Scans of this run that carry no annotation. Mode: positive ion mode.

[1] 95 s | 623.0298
BEGIN PEAKS
• 623.0295[100]
• 540.0023[45]
• 396.9773[30]
• 320.9647[29]
• 147.1289[26]
• 279.0351[24]
• 333.0355[24]
• 227.0712[23]
• 414.9605[23]
• 207.2126[22]
• 331.1843[21]
• 351.9607[21]
• 159.0934[20]
• 357.1916[19]
• 453.0396[18]
• 491.1278[18]
• 380.1363[18]
• 344.9488[17]
END PEAKS

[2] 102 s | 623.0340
BEGIN PEAKS
• 623.0276[100]
• 325.9556[49]
• 540.0046[47]
• 189.0734[45]
• 384.9808[44]
• 475.9891[44]
• 509.7512[42]
• 205.0946[41]
• 540.9918[37]
• 136.0768[36]
• 323.2229[36]
• 442.7824[36]
• 290.9174[34]
• 368.9333[33]
• 561.0566[33]
• 135.0053[32]
• 475.1314[32]
• 392.2266[32]
END PEAKS

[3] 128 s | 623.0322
BEGIN PEAKS
• 623.0299[100]
• 539.9993[78]
• 289.0014[41]
• 299.0637[41]
• 155.0820[40]
• 316.8747[40]
• 352.9583[40]
• 301.1437[39]
• 438.1137[34]
• 395.0069[34]
• 415.9630[34]
• 341.1891[33]
• 348.9289[33]
• 383.9594[33]
• 425.2031[33]
• 496.1054[33]
• 393.9724[32]
• 396.1852[31]
END PEAKS

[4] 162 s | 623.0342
BEGIN PEAKS
• 356.1661[100]
• 540.0091[100]
• 432.0926[85]
• 333.9463[84]
• 211.0357[82]
• 164.9481[76]
• 278.0858[76]
• 337.1909[76]
• 430.8538[76]
• 362.1336[74]
• 372.9301[74]
• 289.1500[69]
• 460.2095[68]
• 418.9095[66]
• 442.8907[66]
• 407.2052[65]
• 594.2153[65]
• 321.2065[63]
END PEAKS

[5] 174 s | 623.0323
BEGIN PEAKS
• 623.0284[100]
• 540.0047[83]
• 405.0904[56]
• 244.1376[39]
• 618.2919[38]
• 182.0762[35]
• 273.0143[32]
• 477.9856[31]
• 404.6664[29]
• 226.9753[28]
• 331.9661[28]
• 435.9530[28]
• 369.0327[28]
• 519.9771[28]
• 405.1704[26]
• 372.2398[25]
• 429.1765[25]
• 538.8348[25]
END PEAKS

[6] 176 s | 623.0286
BEGIN PEAKS
• 623.0280[100]
• 540.0034[76]
• 417.8526[51]
• 492.1237[51]
• 556.5828[51]
• 361.1736[46]
• 112.0484[45]
• 276.1006[43]
• 126.0516[42]
• 205.9581[41]
• 278.8988[39]
• 230.9579[38]
• 558.0282[38]
• 495.1801[37]
• 528.1089[37]
• 382.1658[36]
• 559.0195[36]
• 464.1674[35]
END PEAKS

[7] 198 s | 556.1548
BEGIN PEAKS
• 136.0614[100]
• 112.0508[16]
• 137.0623[12]
• 345.1404[8]
• 124.0420[8]
• 127.0475[7]
• 138.0519[7]
• 152.0618[7]
• 174.1126[6]
• 404.1504[6]
• 98.8715[6]
• 192.0739[5]
• 173.1161[5]
• 483.1114[5]
• 409.2578[5]
• 129.1006[5]
• 356.1663[4]
• 245.0887[4]
END PEAKS

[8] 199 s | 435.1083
BEGIN PEAKS
• 136.0610[100]
• 216.0866[50]
• 129.1031[21]
• 137.0656[21]
• 156.0771[14]
• 173.0913[12]
• 124.0420[12]
• 152.0551[12]
• 157.0950[12]
• 110.0718[11]
• 113.0374[10]
• 419.2090[10]
• 138.0970[10]
• 326.8246[10]
• 416.2610[10]
• 358.8688[9]
• 210.1241[9]
• 379.2178[9]
END PEAKS

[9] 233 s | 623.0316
BEGIN PEAKS
• 233.1642[100]
• 623.0391[84]
• 415.9812[60]
• 246.0919[56]
• 174.9661[53]
• 476.6750[51]
• 367.1369[49]
• 412.0456[47]
• 447.2063[47]
• 484.1913[47]
• 308.1107[46]
• 340.2864[43]
• 277.1056[42]
• 171.0701[41]
• 217.0823[41]
• 314.8750[40]
• 512.2765[38]
• 251.1541[38]
END PEAKS

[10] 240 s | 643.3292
BEGIN PEAKS
• 229.1525[100]
• 286.1369[27]
• 230.1553[24]
• 415.1823[19]
• 302.0992[14]
• 245.0762[13]
• 512.2560[11]
• 387.1907[9]
• 143.0827[8]
• 171.0739[7]
• 352.1520[7]
• 625.3153[6]
• 512.2437[6]
• 159.0737[6]
• 209.0873[6]
• 288.1435[6]
• 102.0573[5]
• 227.0970[5]
END PEAKS

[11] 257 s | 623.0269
BEGIN PEAKS
• 127.0399[100]
• 532.7510[94]
• 203.0639[93]
• 398.1738[93]
• 580.4608[85]
• 431.1880[84]
• 487.0516[82]
• 227.1757[81]
• 301.9548[81]
• 447.1892[79]
• 499.2311[79]
• 345.0996[78]
• 229.1154[75]
• 489.1774[75]
• 487.1964[72]
• 563.1769[72]
• 209.1340[70]
• 187.1103[69]
END PEAKS

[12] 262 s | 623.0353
BEGIN PEAKS
• 623.0291[100]
• 173.0936[32]
• 203.0781[28]
• 343.6794[28]
• 526.8758[28]
• 405.2116[27]
• 522.4180[27]
• 398.2452[27]
• 432.9484[27]
• 335.0115[26]
• 436.0023[26]
• 355.0565[25]
• 219.1255[25]
• 120.0801[24]
• 133.0582[24]
• 377.0452[24]
• 586.0732[24]
• 205.0888[24]
END PEAKS

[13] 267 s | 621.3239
BEGIN PEAKS
• 320.1232[100]
• 143.1177[71]
• 258.2095[53]
• 355.0596[49]
• 522.2571[47]
• 172.0779[44]
• 120.0824[43]
• 300.1580[43]
• 377.7174[43]
• 229.1698[41]
• 352.6783[40]
• 511.2062[39]
• 558.0093[39]
• 340.1544[38]
• 568.3265[38]
• 436.2848[37]
• 511.2827[37]
• 187.0914[36]
END PEAKS

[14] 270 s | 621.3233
BEGIN PEAKS
• 229.1520[100]
• 621.3310[91]
• 429.6869[75]
• 136.0651[69]
• 185.1684[65]
• 164.0761[62]
• 320.1812[62]
• 565.2736[58]
• 205.0809[56]
• 423.1026[56]
• 173.0596[55]
• 444.6915[55]
• 447.1977[55]
• 549.2622[54]
• 400.0245[53]
• 213.0794[52]
• 570.2852[52]
• 227.1818[51]
END PEAKS

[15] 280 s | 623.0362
BEGIN PEAKS
• 623.0309[100]
• 120.0779[86]
• 165.9657[85]
• 208.0572[84]
• 522.0135[79]
• 336.6507[69]
• 116.0712[67]
• 586.1981[65]
• 606.2396[65]
• 449.0744[64]
• 467.5306[62]
• 199.2211[60]
• 215.1329[60]
• 531.2697[60]
• 557.9289[60]
• 214.1020[58]
• 448.2322[57]
• 464.2524[57]
END PEAKS

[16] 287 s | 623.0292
BEGIN PEAKS
• 623.0292[100]
• 371.2004[87]
• 459.0289[75]
• 233.1197[72]
• 383.1649[70]
• 150.0607[69]
• 463.0669[61]
• 480.1227[60]
• 127.0488[56]
• 214.1166[56]
• 129.1050[54]
• 302.9159[54]
• 348.9770[54]
• 330.1499[53]
• 457.1696[52]
• 120.0758[51]
• 232.1707[51]
• 458.1689[51]
END PEAKS

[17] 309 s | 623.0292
BEGIN PEAKS
• 623.0295[100]
• 436.2845[64]
• 411.9850[58]
• 606.7734[53]
• 277.1352[51]
• 278.2051[51]
• 563.3232[50]
• 245.0606[48]
• 110.0713[46]
• 199.1819[46]
• 270.1931[46]
• 225.0414[45]
• 472.2968[45]
• 102.0532[44]
• 213.1635[44]
• 367.1671[44]
• 172.0673[44]
• 382.7058[44]
END PEAKS

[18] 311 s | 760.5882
BEGIN PEAKS
• 184.0737[100]
• 758.5735[26]
• 611.2182[17]
• 136.0651[17]
• 251.1225[15]
• 564.9239[15]
• 758.7584[14]
• 632.7941[14]
• 490.0132[14]
• 329.2115[13]
• 565.2689[13]
• 198.1061[12]
• 315.1289[12]
• 569.3314[12]
• 659.1516[11]
• 335.0079[11]
• 473.2566[11]
• 577.5191[11]
END PEAKS

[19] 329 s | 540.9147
BEGIN PEAKS
• 352.9462[100]
• 354.9441[85]
• 540.9107[41]
• 381.0236[40]
• 210.0645[36]
• 379.0290[36]
• 353.9529[35]
• 538.9167[34]
• 380.0303[31]
• 459.9572[28]
• 152.9979[26]
• 355.9572[24]
• 362.9969[18]
• 353.0182[16]
• 538.6084[16]
• 339.9858[16]
• 136.0745[15]
• 183.1426[15]
END PEAKS

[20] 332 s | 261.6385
BEGIN PEAKS
• 172.0758[100]
• 159.0675[97]
• 143.9955[57]
• 116.0541[51]
• 162.0530[46]
• 173.1355[46]
• 169.0920[44]
• 246.2353[44]
• 187.0831[43]
• 226.1462[43]
• 177.1236[42]
• 130.0849[40]
• 223.1013[40]
• 214.1290[39]
• 158.0793[39]
• 254.2002[39]
• 132.9024[37]
• 170.0550[37]
END PEAKS

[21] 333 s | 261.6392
BEGIN PEAKS
• 159.0660[100]
• 143.9969[66]
• 172.0752[62]
• 162.0089[58]
• 135.1185[46]
• 173.0800[46]
• 100.0789[42]
• 162.0508[41]
• 225.1489[37]
• 214.1167[35]
• 109.1031[32]
• 161.1307[32]
• 138.0737[31]
• 201.0970[31]
• 231.1753[31]
• 136.9198[31]
• 245.2288[30]
• 153.1202[30]
END PEAKS

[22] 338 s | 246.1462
BEGIN PEAKS
• 244.1690[100]
• 159.0665[91]
• 172.0739[39]
• 160.0715[27]
• 173.0794[18]
• 186.0883[8]
• 174.0854[8]
• 158.0597[6]
• 130.0680[5]
• 135.1138[5]
• 146.0600[4]
• 110.9768[4]
• 118.9263[4]
• 141.0537[4]
• 132.0958[4]
END PEAKS

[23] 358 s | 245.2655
BEGIN PEAKS
• 159.0679[100]
• 121.1053[92]
• 215.0691[77]
• 172.0101[69]
• 227.2515[68]
• 174.9963[65]
• 205.0662[64]
• 153.1301[63]
• 142.0164[59]
• 187.0833[59]
• 98.9744[58]
• 245.2619[57]
• 173.0782[56]
• 119.0883[55]
• 198.2266[55]
• 154.1403[54]
• 167.0022[54]
• 175.0820[54]
END PEAKS

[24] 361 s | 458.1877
BEGIN PEAKS
• 319.1930[100]
• 337.2039[85]
• 338.2105[21]
• 320.1922[20]
• 355.2126[14]
• 303.2128[9]
• 339.2077[9]
• 319.2379[8]
• 321.2267[8]
• 344.1733[7]
• 119.0889[6]
• 125.1336[6]
• 252.1504[6]
• 261.1565[6]
• 319.3849[6]
• 431.3408[6]
• 228.1476[6]
• 337.2798[6]
END PEAKS

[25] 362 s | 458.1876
BEGIN PEAKS
• 319.1938[100]
• 337.2038[77]
• 338.2053[32]
• 355.2156[20]
• 320.1968[12]
• 211.1483[8]
• 292.9416[7]
• 320.2845[7]
• 321.2328[7]
• 319.2576[7]
• 97.1025[6]
• 190.9476[6]
• 353.1973[6]
• 159.1108[6]
• 272.2296[6]
• 321.1992[6]
• 360.2165[6]
• 456.4050[6]
END PEAKS

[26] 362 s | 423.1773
BEGIN PEAKS
• 142.9381[100]
• 279.2075[15]
• 213.0766[14]
• 119.0846[13]
• 199.1455[13]
• 305.1969[13]
• 221.0577[13]
• 331.2020[13]
• 125.1381[12]
• 166.0859[12]
• 175.1107[12]
• 132.1038[12]
• 176.9120[12]
• 225.0564[12]
• 367.1962[11]
• 151.0755[11]
• 259.0854[11]
• 238.1149[11]
END PEAKS

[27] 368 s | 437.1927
BEGIN PEAKS
• 437.1938[100]
• 303.1203[21]
• 164.9201[12]
• 106.0784[10]
• 144.0013[9]
• 215.1360[9]
• 368.3072[8]
• 321.2316[8]
• 297.1930[8]
• 417.1782[8]
• 305.9336[8]
• 155.0647[8]
• 259.1431[7]
• 372.2511[7]
• 200.2355[7]
• 112.0883[7]
• 159.1158[7]
• 164.0329[7]
END PEAKS

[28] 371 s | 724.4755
BEGIN PEAKS
• 437.1932[100]
• 438.1971[22]
• 184.0741[17]
• 407.1854[13]
• 437.2495[12]
• 229.1216[12]
• 266.0659[11]
• 394.3316[11]
• 511.3456[11]
• 225.2534[10]
• 221.1372[10]
• 335.2119[10]
• 248.2046[10]
• 432.1094[10]
• 314.1664[10]
• 291.1514[9]
• 299.0809[9]
• 335.0954[9]
END PEAKS

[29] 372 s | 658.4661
BEGIN PEAKS
• 244.2625[100]
• 245.2660[18]
• 246.2697[13]
• 437.1901[12]
• 119.0868[9]
• 305.9789[9]
• 403.2039[9]
• 131.0708[8]
• 395.0583[8]
• 437.2340[7]
• 219.1139[7]
• 373.2106[7]
• 227.2029[7]
• 612.7184[7]
• 247.2722[7]
• 401.2622[7]
• 497.3589[7]
• 537.1976[7]
END PEAKS

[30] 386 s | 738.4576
BEGIN PEAKS
• 437.1931[100]
• 438.1984[27]
• 184.0711[21]
• 321.2067[8]
• 201.1339[6]
• 430.1529[6]
• 249.1576[6]
• 328.0729[6]
• 601.5359[6]
• 438.2678[6]
• 565.0472[6]
• 175.0951[5]
• 439.1797[5]
• 721.4888[5]
• 186.0734[5]
• 356.7068[5]
• 522.2458[5]
• 455.2635[5]
END PEAKS

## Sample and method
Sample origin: Homo sapiens
Acquired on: maXis
Run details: material: cystic fibrosis sputum; clinical group: cystic fibrosis; treatment: culture in medium at set pH; dose: pH 6.5
Data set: WinCF pH Experiment Dec 2015
Repository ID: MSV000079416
